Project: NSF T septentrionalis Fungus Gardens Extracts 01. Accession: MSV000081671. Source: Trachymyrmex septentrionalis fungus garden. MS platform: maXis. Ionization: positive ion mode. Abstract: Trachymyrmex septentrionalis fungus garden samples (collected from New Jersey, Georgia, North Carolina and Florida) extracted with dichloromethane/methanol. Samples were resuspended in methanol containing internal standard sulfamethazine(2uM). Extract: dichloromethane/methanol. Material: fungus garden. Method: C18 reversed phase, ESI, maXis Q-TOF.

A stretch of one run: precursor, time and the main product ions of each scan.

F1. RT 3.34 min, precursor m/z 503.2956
175.152; 72 | 180.116; 72 | 193.158; 51 | 197.100; 100 |
233.971; 66 | 245.125; 65 | 253.122; 54 | 270.203; 51 |
292.943; 60 | 293.140; 78 | 298.041; 54 | 327.063; 40 |
327.096; 55 | 329.137; 51 | 356.213; 49 | 361.132; 49 |
373.006; 34 | 378.945; 92 | 389.235; 59 | 390.084; 54 |
394.156; 62 | 422.881; 49 | 433.317; 46 | 445.205; 38 |
449.214; 42 | 455.281; 34 | 469.278; 63 | 487.287; 58 |
500.299; 43

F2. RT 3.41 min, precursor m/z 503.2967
167.134; 23 | 175.072; 11 | 185.137; 16 | 193.163; 18 |
194.016; 15 | 199.103; 13 | 205.030; 14 | 208.125; 13 |
241.051; 16 | 243.180; 20 | 251.169; 12 | 267.155; 13 |
283.157; 7 | 285.176; 10 | 289.135; 10 | 310.097; 13 |
332.840; 21 | 335.222; 13 | 337.229; 16 | 341.195; 19 |
345.216; 19 | 350.087; 22 | 357.226; 14 | 373.191; 12 |
386.181; 18 | 389.156; 16 | 399.133; 19 | 408.164; 12 |
413.729; 13 | 422.283; 12 | 430.182; 7 | 467.146; 11 |
485.200; 12 | 485.328; 6 | 487.283; 10 | 503.299; 100

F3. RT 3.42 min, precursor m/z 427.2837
191.106; 25 | 195.118; 12 | 208.130; 13 | 214.107; 12 |
216.123; 100 | 217.949; 12 | 221.045; 11 | 225.121; 12 |
225.141; 18 | 227.032; 12 | 233.981; 13 | 234.111; 12 |
235.107; 12 | 237.129; 18 | 240.964; 15 | 242.139; 21 |
253.163; 11 | 255.135; 11 | 258.050; 12 | 260.834; 12 |
267.283; 10 | 274.167; 12 | 279.067; 10 | 283.163; 16 |
289.162; 14 | 299.182; 13 | 301.186; 13 | 305.193; 13 |
311.199; 11 | 317.221; 14 | 335.234; 12 | 338.161; 12 |
341.208; 18 | 353.210; 37 | 391.263; 16 | 425.215; 12

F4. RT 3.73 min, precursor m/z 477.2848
173.057; 9 | 193.032; 10 | 214.091; 16 | 217.122; 11 |
218.072; 11 | 241.200; 15 | 248.130; 10 | 253.119; 14 |
255.091; 14 | 257.047; 13 | 257.114; 14 | 257.159; 11 |
265.242; 14 | 267.140; 11 | 270.156; 10 | 278.944; 10 |
283.295; 12 | 293.054; 10 | 299.093; 10 | 300.096; 10 |
301.063; 11 | 301.100; 12 | 304.743; 12 | 315.092; 100 |
317.092; 17 | 322.184; 9 | 323.167; 10 | 327.073; 15 |
387.182; 11 | 397.069; 11 | 423.962; 10 | 438.243; 9 |
441.269; 16 | 446.243; 10 | 454.270; 11 | 459.257; 10

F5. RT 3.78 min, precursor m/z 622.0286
181.102; 11 | 196.091; 9 | 211.147; 11 | 234.900; 8 |
243.060; 7 | 305.107; 8 | 316.154; 6 | 322.007; 10 |
327.182; 5 | 359.239; 5 | 363.090; 7 | 364.059; 7 |
389.097; 7 | 391.982; 7 | 393.982; 11 | 413.124; 5 |
419.212; 6 | 433.222; 7 | 438.321; 6 | 455.495; 6 |
455.978; 9 | 457.142; 8 | 471.043; 11 | 477.995; 6 |
488.300; 5 | 494.072; 8 | 498.095; 6 | 505.250; 5 |
505.319; 6 | 527.109; 6 | 540.005; 10 | 540.999; 7 |
560.343; 7 | 570.235; 9 | 581.170; 7 | 622.029; 100

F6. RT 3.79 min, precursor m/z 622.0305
189.090; 13 | 233.085; 9 | 242.081; 8 | 254.317; 6 |
255.023; 9 | 260.019; 8 | 269.976; 12 | 285.183; 6 |
286.151; 8 | 325.167; 5 | 333.973; 7 | 366.187; 8 |
380.180; 8 | 391.977; 9 | 403.653; 7 | 414.004; 13 |
420.178; 10 | 427.054; 8 | 429.151; 7 | 440.912; 12 |
455.995; 6 | 475.997; 15 | 477.984; 8 | 483.965; 15 |
488.320; 12 | 490.259; 7 | 497.052; 7 | 512.518; 16 |
513.249; 7 | 540.013; 17 | 558.029; 11 | 573.240; 11 |
582.767; 9 | 586.211; 7 | 590.200; 8 | 622.027; 100

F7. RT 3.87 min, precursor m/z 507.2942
187.112; 10 | 193.088; 19 | 215.152; 10 | 225.127; 32 |
243.131; 10 | 250.103; 12 | 251.111; 13 | 252.116; 18 |
253.123; 49 | 254.150; 11 | 255.139; 18 | 259.145; 12 |
277.158; 19 | 281.152; 34 | 283.165; 18 | 285.143; 24 |
287.143; 18 | 293.153; 11 | 305.154; 23 | 311.131; 15 |
313.142; 100 | 314.142; 25 | 315.163; 13 | 327.169; 11 |
341.170; 15 | 343.155; 13 | 343.191; 10 | 343.666; 11 |
345.166; 20 | 361.211; 14 | 365.170; 16 | 365.266; 13 |
379.234; 10 | 383.180; 15 | 421.230; 27 | 434.269; 10

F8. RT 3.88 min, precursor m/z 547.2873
171.124; 17 | 179.119; 19 | 182.107; 13 | 187.111; 15 |
202.056; 13 | 216.182; 17 | 219.144; 17 | 228.072; 13 |
263.164; 18 | 269.217; 14 | 272.215; 17 | 275.061; 18 |
277.162; 14 | 279.037; 15 | 313.116; 16 | 334.161; 13 |
343.146; 17 | 347.148; 17 | 355.802; 13 | 369.157; 15 |
373.139; 14 | 382.955; 15 | 385.199; 14 | 389.143; 14 |
424.082; 18 | 426.292; 13 | 451.739; 16 | 470.223; 14 |
493.256; 22 | 497.247; 15 | 503.277; 14 | 511.256; 22 |
527.221; 17 | 529.280; 100 | 530.275; 41 | 547.283; 94

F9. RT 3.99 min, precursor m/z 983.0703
219.052; 12 | 253.156; 15 | 257.153; 13 | 264.116; 14 |
275.163; 11 | 279.081; 18 | 285.188; 13 | 364.117; 13 |
369.201; 11 | 391.201; 18 | 392.285; 12 | 413.108; 10 |
429.942; 13 | 431.248; 12 | 431.317; 11 | 441.061; 13 |
446.095; 14 | 449.311; 10 | 455.318; 11 | 468.322; 12 |
473.874; 12 | 476.510; 13 | 507.257; 11 | 569.330; 11 |
583.297; 14 | 585.380; 12 | 593.056; 13 | 672.746; 13 |
673.401; 15 | 702.180; 16 | 755.858; 15 | 775.349; 12 |
822.368; 12 | 920.364; 11 | 922.022; 100 | 923.014; 37

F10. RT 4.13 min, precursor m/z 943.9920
311.145; 14 | 323.172; 13 | 374.127; 16 | 375.265; 12 |
397.178; 18 | 417.197; 12 | 421.307; 15 | 441.016; 17 |
449.164; 16 | 450.333; 12 | 464.106; 13 | 468.251; 16 |
492.811; 13 | 494.173; 12 | 513.322; 16 | 533.182; 15 |
539.242; 16 | 553.643; 21 | 556.233; 13 | 578.205; 17 |
617.118; 17 | 646.045; 13 | 646.168; 14 | 687.049; 18 |
702.228; 15 | 703.023; 12 | 703.618; 13 | 704.457; 12 |
751.655; 15 | 816.617; 18 | 831.278; 12 | 833.768; 13 |
844.924; 15 | 858.147; 14 | 865.312; 12 | 943.992; 100

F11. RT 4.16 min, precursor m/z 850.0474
263.097; 9 | 264.143; 8 | 291.169; 6 | 336.122; 10 |
340.997; 7 | 346.202; 7 | 351.216; 7 | 391.227; 9 |
425.019; 6 | 428.173; 5 | 451.893; 7 | 452.931; 6 |
465.071; 7 | 467.151; 9 | 511.214; 7 | 518.158; 6 |
527.519; 10 | 542.307; 6 | 547.289; 8 | 550.067; 11 |
563.560; 8 | 563.768; 7 | 564.287; 6 | 588.331; 7 |
614.732; 8 | 632.266; 6 | 645.094; 9 | 669.661; 7 |
688.229; 7 | 695.994; 7 | 708.174; 6 | 733.263; 12 |
795.094; 7 | 808.002; 100 | 809.028; 10 | 810.040; 11

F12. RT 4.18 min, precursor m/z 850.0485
191.024; 8 | 227.146; 6 | 230.165; 7 | 243.120; 6 |
279.167; 6 | 281.144; 6 | 285.178; 8 | 295.055; 11 |
347.105; 6 | 364.118; 8 | 415.252; 5 | 418.679; 8 |
450.219; 6 | 507.212; 5 | 525.639; 9 | 542.010; 6 |
542.842; 5 | 544.327; 6 | 544.952; 6 | 580.146; 6 |
590.163; 7 | 591.206; 6 | 601.169; 6 | 635.981; 6 |
636.062; 7 | 639.251; 5 | 644.271; 8 | 671.112; 7 |
724.317; 5 | 746.143; 6 | 765.149; 8 | 800.284; 6 |
807.996; 100 | 809.009; 29 | 810.024; 7 | 820.969; 7

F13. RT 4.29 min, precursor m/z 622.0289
183.083; 10 | 185.040; 10 | 191.107; 14 | 201.050; 9 |
261.224; 14 | 270.995; 9 | 277.100; 14 | 285.086; 9 |
337.157; 10 | 353.956; 9 | 354.187; 10 | 372.199; 26 |
385.045; 9 | 389.186; 10 | 413.346; 11 | 415.997; 11 |
418.082; 11 | 439.121; 9 | 447.993; 11 | 448.068; 18 |
469.161; 12 | 476.013; 9 | 477.981; 11 | 491.988; 17 |
517.124; 10 | 529.014; 14 | 531.181; 13 | 533.293; 19 |
541.008; 10 | 551.207; 9 | 569.167; 9 | 575.362; 9 |
602.020; 13 | 603.281; 10 | 620.313; 13 | 622.031; 100

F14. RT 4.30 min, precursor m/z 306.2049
209.026; 16 | 215.081; 13 | 238.075; 15 | 243.160; 15 |
244.144; 13 | 251.166; 14 | 255.097; 25 | 266.989; 13 |
269.108; 8 | 273.125; 9 | 275.133; 16 | 283.239; 12 |
306.202; 100

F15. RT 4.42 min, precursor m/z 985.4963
174.192; 16 | 215.137; 28 | 219.051; 31 | 245.155; 20 |
257.150; 23 | 269.192; 16 | 285.205; 15 | 301.207; 14 |
375.267; 15 | 403.304; 21 | 404.293; 16 | 405.302; 14 |
421.308; 37 | 423.319; 19 | 433.309; 30 | 434.307; 31 |
451.314; 75 | 452.319; 12 | 469.329; 32 | 470.325; 20 |
487.337; 18 | 533.367; 12 | 569.421; 12 | 585.380; 14 |
595.759; 14 | 640.301; 12 | 641.152; 13 | 648.049; 12 |
717.949; 12 | 720.478; 17 | 730.822; 13 | 734.132; 13 |
813.667; 11 | 845.315; 13 | 922.015; 100 | 923.036; 19

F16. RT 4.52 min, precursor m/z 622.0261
232.023; 12 | 247.133; 11 | 299.195; 11 | 321.051; 13 |
336.969; 14 | 339.203; 9 | 351.081; 9 | 365.124; 10 |
371.153; 8 | 372.222; 11 | 378.137; 8 | 383.192; 10 |
389.121; 10 | 393.972; 10 | 402.932; 10 | 402.978; 8 |
409.153; 9 | 416.888; 7 | 425.003; 8 | 431.174; 8 |
435.265; 10 | 449.144; 7 | 452.302; 10 | 457.184; 11 |
476.227; 7 | 477.997; 10 | 517.252; 10 | 540.010; 41 |
543.253; 7 | 557.998; 8 | 591.261; 7 | 602.369; 8 |
618.327; 10 | 619.131; 7 | 619.348; 8 | 622.029; 100

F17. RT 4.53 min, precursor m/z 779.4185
175.146; 31 | 185.130; 27 | 187.142; 18 | 196.035; 19 |
201.166; 22 | 215.152; 35 | 233.200; 20 | 234.156; 22 |
239.182; 25 | 241.250; 20 | 245.151; 38 | 249.164; 23 |
265.198; 20 | 279.119; 20 | 281.186; 19 | 290.201; 24 |
307.208; 24 | 329.090; 19 | 395.271; 28 | 399.701; 21 |
403.301; 45 | 413.282; 23 | 415.301; 21 | 419.295; 33 |
420.297; 26 | 421.315; 30 | 431.297; 59 | 433.306; 51 |
437.306; 20 | 449.300; 100 | 452.318; 18 | 487.344; 24 |
527.095; 27 | 572.770; 20 | 635.300; 19 | 693.998; 22

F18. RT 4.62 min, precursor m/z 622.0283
186.083; 11 | 191.120; 11 | 227.140; 10 | 253.195; 10 |
261.108; 9 | 300.089; 8 | 311.204; 12 | 335.170; 9 |
343.131; 8 | 347.045; 10 | 348.179; 8 | 350.142; 8 |
352.092; 9 | 393.181; 7 | 393.979; 11 | 413.128; 12 |
417.181; 8 | 419.301; 18 | 429.176; 10 | 451.310; 9 |
470.105; 9 | 477.986; 11 | 515.347; 8 | 519.023; 9 |
521.221; 7 | 523.062; 15 | 538.027; 10 | 540.033; 10 |
540.991; 8 | 549.238; 7 | 557.292; 9 | 559.062; 10 |
561.315; 8 | 581.246; 8 | 605.205; 10 | 622.026; 100

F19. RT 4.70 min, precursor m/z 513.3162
187.145; 5 | 199.149; 5 | 201.132; 7 | 203.176; 5 |
210.049; 5 | 217.123; 5 | 218.069; 5 | 219.155; 7 |
229.105; 6 | 233.066; 5 | 249.126; 5 | 249.153; 5 |
255.188; 6 | 279.171; 6 | 313.182; 9 | 332.176; 6 |
340.279; 4 | 351.205; 5 | 361.201; 5 | 363.118; 5 |
374.061; 7 | 383.268; 5 | 387.198; 8 | 422.262; 5 |
423.242; 5 | 441.306; 6 | 446.999; 5 | 451.302; 5 |
453.279; 8 | 455.273; 22 | 456.284; 8 | 467.313; 5 |
479.289; 12 | 509.322; 5 | 511.304; 16 | 513.314; 100

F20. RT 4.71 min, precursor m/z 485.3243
185.123; 46 | 188.072; 38 | 203.144; 35 | 213.123; 42 |
225.113; 39 | 226.170; 53 | 229.120; 46 | 230.907; 48 |
231.047; 46 | 231.177; 38 | 235.149; 47 | 253.193; 55 |
257.188; 69 | 261.135; 38 | 266.197; 52 | 275.176; 46 |
276.977; 58 | 280.156; 51 | 283.213; 35 | 295.135; 36 |
307.241; 51 | 313.217; 48 | 318.997; 49 | 323.208; 61 |
338.029; 46 | 342.958; 38 | 369.225; 37 | 385.199; 41 |
395.197; 36 | 410.270; 41 | 412.283; 39 | 433.278; 38 |
447.162; 42 | 469.289; 41 | 483.246; 36 | 485.318; 100

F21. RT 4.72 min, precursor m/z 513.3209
175.071; 7 | 198.098; 5 | 217.122; 5 | 227.135; 5 |
231.143; 8 | 283.169; 8 | 287.238; 5 | 291.107; 8 |
294.918; 5 | 295.138; 6 | 296.095; 7 | 299.931; 6 |
305.230; 7 | 321.182; 5 | 330.969; 7 | 349.246; 6 |
353.237; 6 | 363.022; 5 | 377.074; 8 | 411.255; 6 |
414.163; 5 | 415.309; 5 | 420.326; 7 | 436.295; 5 |
437.267; 5 | 451.324; 5 | 453.258; 9 | 455.282; 14 |
460.273; 6 | 461.267; 7 | 479.272; 5 | 487.298; 5 |
509.246; 6 | 510.325; 5 | 511.295; 25 | 513.316; 100

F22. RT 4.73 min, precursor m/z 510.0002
171.122; 38 | 184.058; 47 | 190.127; 62 | 209.093; 53 |
213.159; 54 | 214.174; 53 | 219.105; 58 | 244.015; 40 |
252.138; 39 | 274.198; 52 | 295.158; 44 | 319.184; 54 |
319.245; 45 | 325.214; 38 | 365.264; 44 | 372.926; 39 |
372.977; 40 | 403.204; 48 | 404.081; 43 | 409.269; 39 |
421.206; 45 | 426.276; 44 | 426.991; 46 | 427.219; 48 |
431.178; 49 | 453.311; 43 | 466.088; 48 | 473.929; 57 |
489.245; 45 | 491.342; 65 | 493.077; 43 | 496.257; 37 |
507.223; 42 | 507.288; 100 | 507.343; 43 | 508.262; 55

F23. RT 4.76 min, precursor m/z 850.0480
232.074; 8 | 253.079; 9 | 259.206; 7 | 265.033; 10 |
301.006; 9 | 336.133; 9 | 364.086; 11 | 411.085; 8 |
411.309; 8 | 418.323; 7 | 449.296; 7 | 454.103; 7 |
460.344; 10 | 468.102; 8 | 481.190; 11 | 499.315; 16 |
515.110; 7 | 521.468; 13 | 529.268; 7 | 545.272; 10 |
546.279; 10 | 555.016; 9 | 556.214; 8 | 600.639; 14 |
612.937; 10 | 614.112; 8 | 617.938; 10 | 625.646; 14 |
659.221; 7 | 676.965; 9 | 686.146; 8 | 754.844; 9 |
808.001; 100 | 809.007; 16 | 812.393; 12 | 847.448; 10

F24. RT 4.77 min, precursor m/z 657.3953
181.116; 4 | 199.071; 6 | 205.194; 4 | 211.094; 7 |
220.135; 4 | 221.085; 4 | 229.162; 5 | 281.029; 5 |
287.050; 7 | 321.062; 4 | 349.126; 5 | 359.069; 7 |
374.160; 5 | 393.016; 6 | 403.052; 6 | 419.058; 4 |
466.260; 4 | 489.247; 4 | 492.130; 5 | 495.275; 6 |
495.355; 10 | 510.276; 5 | 535.058; 5 | 538.164; 5 |
541.332; 4 | 541.372; 4 | 563.254; 4 | 572.283; 5 |
591.329; 5 | 594.359; 5 | 599.081; 5 | 625.169; 6 |
637.309; 4 | 654.360; 5 | 655.379; 9 | 657.392; 100

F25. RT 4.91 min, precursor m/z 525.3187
185.141; 30 | 190.170; 15 | 201.160; 18 | 211.113; 14 |
227.177; 16 | 232.998; 16 | 237.161; 20 | 238.088; 20 |
249.140; 30 | 283.155; 18 | 283.206; 18 | 309.216; 14 |
312.238; 15 | 315.989; 17 | 336.185; 17 | 339.058; 19 |
339.191; 21 | 351.207; 23 | 359.169; 15 | 395.305; 15 |
397.045; 20 | 397.314; 16 | 400.985; 16 | 420.970; 18 |
424.340; 21 | 436.686; 24 | 448.893; 15 | 451.279; 15 |
465.298; 18 | 471.296; 16 | 482.196; 21 | 486.991; 16 |
509.177; 20 | 523.245; 15 | 523.301; 30 | 525.314; 100

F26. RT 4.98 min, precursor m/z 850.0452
199.150; 13 | 215.972; 12 | 305.238; 16 | 307.192; 12 |
325.065; 9 | 338.254; 9 | 356.155; 10 | 361.195; 9 |
363.174; 13 | 437.296; 12 | 452.167; 9 | 471.972; 9 |
483.240; 11 | 487.358; 10 | 494.243; 10 | 501.217; 14 |
513.330; 9 | 515.037; 9 | 515.335; 12 | 549.725; 9 |
557.276; 10 | 578.080; 10 | 637.870; 10 | 645.117; 12 |
668.257; 10 | 675.995; 9 | 699.259; 9 | 751.389; 10 |
779.313; 10 | 793.474; 12 | 794.345; 16 | 800.364; 10 |
807.999; 100 | 808.990; 20 | 809.022; 17 | 813.389; 10

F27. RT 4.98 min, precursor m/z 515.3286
177.053; 9 | 184.070; 8 | 186.042; 7 | 218.128; 6 |
219.136; 9 | 225.112; 5 | 228.059; 7 | 247.170; 8 |
265.161; 6 | 273.168; 7 | 290.092; 8 | 291.012; 6 |
299.164; 6 | 304.156; 6 | 315.217; 6 | 316.198; 6 |
317.158; 9 | 319.193; 8 | 323.180; 7 | 329.139; 9 |
352.081; 7 | 354.212; 6 | 355.139; 6 | 383.141; 6 |
385.229; 6 | 395.482; 6 | 405.285; 7 | 422.277; 6 |
425.337; 8 | 451.294; 6 | 465.243; 8 | 479.323; 7 |
483.264; 6 | 512.300; 7 | 513.318; 100 | 515.329; 72

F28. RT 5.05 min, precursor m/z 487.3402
175.110; 17 | 176.151; 20 | 185.131; 23 | 187.148; 70 |
189.162; 44 | 191.186; 48 | 197.139; 18 | 201.163; 40 |
202.168; 18 | 203.145; 17 | 203.177; 54 | 205.159; 28 |
207.140; 44 | 207.172; 46 | 211.148; 27 | 215.145; 29 |
217.158; 23 | 219.172; 17 | 221.150; 22 | 221.197; 28 |
235.172; 30 | 241.211; 20 | 245.169; 25 | 287.203; 20 |
371.253; 17 | 405.292; 18 | 407.333; 36 | 423.324; 18 |
425.342; 63 | 426.346; 35 | 439.320; 18 | 441.312; 17 |
441.340; 24 | 443.356; 24 | 469.299; 18 | 487.345; 100

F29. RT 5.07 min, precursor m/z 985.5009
229.066; 22 | 245.154; 55 | 281.193; 20 | 295.211; 17 |
328.198; 19 | 361.169; 17 | 363.224; 17 | 377.284; 21 |
415.296; 52 | 417.107; 28 | 421.309; 26 | 423.329; 23 |
433.307; 100 | 434.316; 24 | 440.323; 17 | 451.317; 64 |
452.320; 34 | 469.324; 52 | 470.328; 23 | 473.321; 17 |
487.332; 31 | 496.292; 18 | 497.325; 31 | 502.035; 18 |
509.333; 18 | 511.341; 18 | 513.342; 19 | 529.351; 66 |
551.254; 20 | 569.385; 17 | 627.358; 23 | 631.260; 17 |
645.574; 22 | 822.649; 24 | 922.005; 40 | 923.015; 23

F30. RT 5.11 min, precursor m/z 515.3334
177.161; 2 | 187.116; 2 | 195.113; 3 | 202.095; 3 |
211.150; 2 | 217.155; 2 | 229.191; 3 | 231.099; 2 |
243.011; 2 | 267.172; 2 | 275.156; 3 | 293.183; 3 |
300.180; 2 | 301.158; 3 | 307.182; 3 | 330.969; 2 |
339.193; 2 | 343.157; 4 | 361.192; 3 | 387.232; 2 |
391.257; 3 | 393.064; 3 | 407.328; 2 | 417.322; 3 |
425.311; 2 | 431.144; 2 | 435.306; 3 | 441.251; 2 |
480.278; 2 | 497.195; 2 | 499.312; 3 | 512.295; 3 |
512.340; 3 | 513.318; 11 | 513.359; 3 | 515.332; 100

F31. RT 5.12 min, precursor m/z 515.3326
167.130; 6 | 175.048; 5 | 189.160; 5 | 203.185; 5 |
207.134; 4 | 219.135; 6 | 225.151; 3 | 235.100; 4 |
239.140; 5 | 241.194; 6 | 242.178; 5 | 247.132; 4 |
251.198; 4 | 265.152; 5 | 273.030; 6 | 273.225; 5 |
287.170; 6 | 311.144; 3 | 316.216; 6 | 324.906; 4 |
325.060; 4 | 336.232; 4 | 349.083; 4 | 366.049; 3 |
417.842; 4 | 419.288; 8 | 426.228; 4 | 441.256; 4 |
444.313; 3 | 452.854; 4 | 499.301; 5 | 511.180; 3 |
512.307; 4 | 513.311; 13 | 513.351; 5 | 515.336; 100

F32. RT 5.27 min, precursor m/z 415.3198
169.103; 11 | 173.094; 16 | 175.114; 18 | 175.162; 20 |
185.130; 18 | 185.231; 10 | 194.087; 13 | 195.117; 11 |
197.133; 28 | 209.130; 20 | 211.076; 13 | 211.104; 10 |
218.162; 14 | 227.183; 13 | 236.071; 12 | 251.188; 13 |
267.173; 12 | 269.185; 10 | 271.172; 18 | 271.204; 11 |
295.202; 11 | 301.180; 11 | 315.031; 11 | 324.269; 17 |
337.253; 14 | 341.241; 10 | 343.264; 11 | 353.292; 14 |
361.298; 11 | 379.303; 18 | 383.264; 13 | 397.372; 13 |
398.225; 12 | 399.120; 11 | 401.246; 15 | 415.315; 100

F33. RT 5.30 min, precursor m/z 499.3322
177.168; 10 | 187.147; 8 | 191.107; 11 | 204.052; 9 |
205.129; 7 | 227.151; 9 | 233.135; 7 | 233.172; 10 |
240.142; 13 | 255.102; 8 | 261.028; 8 | 265.149; 8 |
271.137; 8 | 279.039; 8 | 279.195; 10 | 319.216; 8 |
327.200; 10 | 348.213; 7 | 358.967; 9 | 371.223; 7 |
379.101; 7 | 379.997; 9 | 399.178; 7 | 401.264; 9 |
411.296; 9 | 421.307; 7 | 439.283; 7 | 453.295; 29 |
460.206; 9 | 462.282; 8 | 469.316; 8 | 481.301; 8 |
483.265; 9 | 487.093; 7 | 496.323; 10 | 497.322; 100

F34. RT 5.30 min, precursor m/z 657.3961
189.166; 6 | 203.175; 9 | 204.183; 6 | 243.133; 10 |
263.198; 8 | 295.156; 6 | 303.147; 8 | 303.206; 13 |
309.168; 6 | 340.247; 8 | 363.115; 6 | 415.148; 10 |
417.193; 8 | 418.215; 7 | 419.075; 6 | 432.137; 12 |
443.059; 7 | 459.188; 7 | 459.316; 8 | 463.204; 6 |
465.319; 7 | 497.349; 9 | 503.128; 7 | 504.303; 7 |
505.005; 7 | 558.351; 7 | 592.263; 12 | 602.429; 7 |
612.428; 7 | 616.069; 10 | 636.496; 7 | 643.221; 6 |
652.747; 7 | 654.388; 7 | 655.382; 70 | 657.391; 100

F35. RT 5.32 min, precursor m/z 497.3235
191.086; 15 | 201.165; 19 | 223.019; 12 | 225.156; 11 |
225.952; 8 | 237.171; 9 | 251.139; 10 | 255.127; 15 |
265.172; 13 | 277.121; 8 | 285.177; 18 | 289.249; 11 |
299.091; 11 | 311.168; 10 | 317.182; 9 | 322.180; 9 |
323.062; 17 | 351.163; 9 | 357.216; 9 | 360.950; 9 |
361.244; 10 | 369.190; 9 | 379.185; 9 | 379.246; 11 |
407.189; 9 | 407.290; 16 | 409.266; 13 | 423.319; 8 |
424.253; 11 | 429.292; 10 | 435.320; 8 | 437.277; 10 |
453.309; 10 | 481.316; 9 | 495.308; 19 | 497.321; 100

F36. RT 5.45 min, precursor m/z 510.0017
174.136; 34 | 180.137; 37 | 186.135; 34 | 189.176; 31 |
203.141; 41 | 205.160; 40 | 223.170; 45 | 263.165; 36 |
273.184; 48 | 273.220; 31 | 285.158; 34 | 333.244; 37 |
335.250; 34 | 338.293; 33 | 348.223; 31 | 357.244; 45 |
358.116; 56 | 359.150; 31 | 363.271; 36 | 377.242; 32 |
383.260; 43 | 385.187; 31 | 386.478; 48 | 394.852; 31 |
395.484; 99 | 408.340; 35 | 411.289; 40 | 424.481; 45 |
446.670; 40 | 454.340; 32 | 455.327; 37 | 455.706; 48 |
467.352; 45 | 481.259; 55 | 495.306; 36 | 507.296; 100

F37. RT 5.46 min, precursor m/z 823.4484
186.138; 16 | 188.150; 14 | 189.166; 27 | 201.163; 16 |
228.147; 13 | 235.151; 15 | 237.166; 12 | 245.157; 37 |
263.163; 100 | 264.172; 23 | 305.255; 14 | 323.196; 12 |
324.184; 12 | 334.090; 11 | 335.239; 11 | 343.190; 11 |
356.236; 11 | 393.282; 17 | 403.318; 11 | 415.294; 22 |
421.299; 13 | 433.309; 37 | 434.311; 26 | 451.315; 11 |
453.270; 11 | 469.331; 22 | 470.325; 16 | 485.593; 11 |
487.347; 17 | 512.355; 11 | 565.240; 12 | 573.242; 11 |
609.343; 14 | 610.343; 12 | 618.879; 12 | 627.358; 16

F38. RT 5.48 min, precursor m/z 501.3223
198.103; 17 | 229.122; 24 | 229.193; 22 | 233.231; 18 |
238.160; 19 | 239.184; 16 | 245.135; 31 | 246.159; 18 |
255.171; 27 | 259.066; 20 | 263.160; 22 | 271.223; 16 |
273.154; 19 | 277.013; 16 | 283.207; 19 | 305.079; 20 |
305.194; 19 | 317.204; 17 | 337.166; 21 | 353.238; 30 |
368.232; 16 | 389.049; 18 | 389.288; 18 | 400.278; 19 |
421.311; 20 | 436.297; 20 | 437.307; 38 | 441.353; 18 |
446.909; 21 | 467.324; 23 | 469.301; 18 | 471.301; 18 |
485.325; 28 | 498.234; 18 | 499.339; 100 | 501.320; 92

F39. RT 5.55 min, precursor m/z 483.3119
173.127; 10 | 174.166; 11 | 183.119; 10 | 187.118; 10 |
201.164; 17 | 205.193; 12 | 215.141; 13 | 229.134; 12 |
231.137; 9 | 233.125; 12 | 246.181; 9 | 247.190; 8 |
253.193; 14 | 260.063; 15 | 271.201; 15 | 291.149; 9 |
294.129; 12 | 306.164; 12 | 311.212; 15 | 319.126; 10 |
331.186; 13 | 360.185; 10 | 365.000; 8 | 381.305; 17 |
383.239; 10 | 410.307; 12 | 412.323; 9 | 421.251; 10 |
424.226; 12 | 427.227; 11 | 437.310; 18 | 439.311; 10 |
465.316; 24 | 466.289; 10 | 467.319; 10 | 483.309; 100

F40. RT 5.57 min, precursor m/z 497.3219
173.139; 2 | 175.043; 2 | 189.164; 3 | 228.147; 3 |
233.122; 2 | 255.182; 4 | 261.149; 2 | 271.161; 2 |
277.025; 2 | 277.157; 2 | 279.216; 2 | 297.131; 3 |
297.182; 3 | 301.111; 2 | 305.149; 2 | 309.176; 2 |
314.216; 3 | 351.198; 2 | 359.137; 3 | 366.155; 2 |
379.220; 3 | 382.218; 2 | 387.205; 3 | 394.181; 3 |
421.267; 3 | 422.958; 3 | 435.209; 2 | 439.200; 2 |
439.289; 3 | 440.962; 2 | 450.302; 3 | 479.317; 4 |
482.293; 3 | 492.302; 2 | 495.304; 9 | 497.323; 100
